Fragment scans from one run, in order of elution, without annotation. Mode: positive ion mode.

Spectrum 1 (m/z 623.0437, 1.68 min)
125.993:5 289.943:6 291.936:5 331.954:9 351.960:8 353.955:6 393.968:19 413.975:10 415.972:14 455.988:16 457.983:6 475.995:20 477.990:31 540.007:100 541.008:12 558.017:35

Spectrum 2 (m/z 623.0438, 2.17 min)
269.933:5 289.942:6 291.936:6 331.954:14 351.961:6 393.970:20 395.967:6 413.977:14 415.972:9 455.989:17 457.982:6 475.994:19 477.990:39 478.995:6 540.007:100 541.006:12 558.018:35

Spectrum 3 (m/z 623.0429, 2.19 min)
331.953:9 351.961:7 373.961:5 393.971:17 413.975:12 415.972:15 455.989:18 475.995:21 477.988:35 478.994:5 540.006:100 541.008:9 558.017:37 559.018:5

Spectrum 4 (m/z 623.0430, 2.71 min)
289.944:6 331.953:6 351.962:7 353.954:7 393.971:19 413.977:12 415.971:14 455.988:18 457.986:8 475.994:15 477.988:36 478.988:5 540.005:100 541.008:12 558.015:27 559.023:5

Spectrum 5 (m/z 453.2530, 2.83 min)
86.096:21 112.085:3 120.080:100 121.083:15 129.101:4 157.136:5 158.093:5 173.092:3 175.120:11 185.127:4 201.088:3 233.164:76 234.169:12 243.145:6 257.164:4 261.160:28 262.170:3 274.190:5 332.198:5 354.169:3 371.206:3 372.150:3 428.224:4 445.252:34 446.259:8 447.253:3

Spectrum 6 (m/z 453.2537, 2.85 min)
86.097:39 87.099:4 120.080:100 121.083:10 129.101:7 133.095:3 158.092:5 173.093:7 175.116:9 185.124:8 186.129:6 198.084:4 201.090:13 233.041:3 233.165:57 234.166:10 243.145:5 257.157:6 261.159:29 262.161:10 271.142:5 314.184:4 315.129:4 332.198:5 379.701:4 443.230:4 445.251:31 446.251:7

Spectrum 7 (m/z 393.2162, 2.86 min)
209.420:5 232.401:7 393.211:100

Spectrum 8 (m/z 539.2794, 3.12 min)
86.096:16 120.080:100 121.085:16 175.118:7 233.167:17 235.109:6 261.160:16 263.103:9 274.185:5 292.129:8 302.116:6 314.178:6 320.124:50 322.137:8 363.163:10 370.875:6 372.931:6 388.227:8 391.159:6 405.219:15 428.222:6 433.215:9 445.253:52 446.257:24 474.203:6 476.245:10 504.240:7

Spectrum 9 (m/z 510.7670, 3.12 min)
86.096:13 120.080:13 130.064:4 157.132:6 175.085:5 175.117:8 185.128:9 201.089:4 235.107:100 236.112:15 263.101:72 264.104:11 314.176:4 376.188:26 377.186:4 379.716:4 388.227:5 445.253:31 446.259:9 448.225:4

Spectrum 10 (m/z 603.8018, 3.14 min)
86.096:9 102.055:7 120.081:73 169.061:7 175.118:18 187.071:6 233.164:13 235.107:11 261.160:11 263.103:7 284.088:45 302.097:57 303.100:8 320.124:10 370.164:7 388.230:11 403.163:52 404.160:10 421.171:36 422.175:14 431.157:50 432.159:17 433.208:8 445.251:99 446.253:17 449.167:26 516.248:14 517.237:11 534.255:21 535.262:9 544.241:40 545.244:9 562.251:27 563.248:6 574.294:100 575.296:27

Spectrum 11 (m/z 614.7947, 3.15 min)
570.300:93 605.772:86 606.291:81 608.594:100

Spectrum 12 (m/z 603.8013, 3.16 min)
102.056:7 120.080:57 169.059:11 175.119:9 187.074:10 233.164:12 235.107:15 263.098:6 284.087:37 302.097:66 303.104:8 370.162:6 376.180:6 388.229:14 403.160:57 404.159:12 415.184:9 421.172:49 422.171:8 431.153:51 432.160:17 445.252:93 446.255:15 449.167:28 450.168:6 453.249:6 498.240:8 516.248:13 517.229:7 534.253:24 544.238:35 545.247:10 562.249:25 563.246:9 574.295:100 575.296:24

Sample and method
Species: Homo sapiens
MS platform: maXis
Study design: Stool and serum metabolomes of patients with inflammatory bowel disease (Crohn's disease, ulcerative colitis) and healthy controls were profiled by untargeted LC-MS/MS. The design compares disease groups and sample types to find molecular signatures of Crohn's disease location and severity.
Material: blood serum
Clinical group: inflammatory bowel disease
Title: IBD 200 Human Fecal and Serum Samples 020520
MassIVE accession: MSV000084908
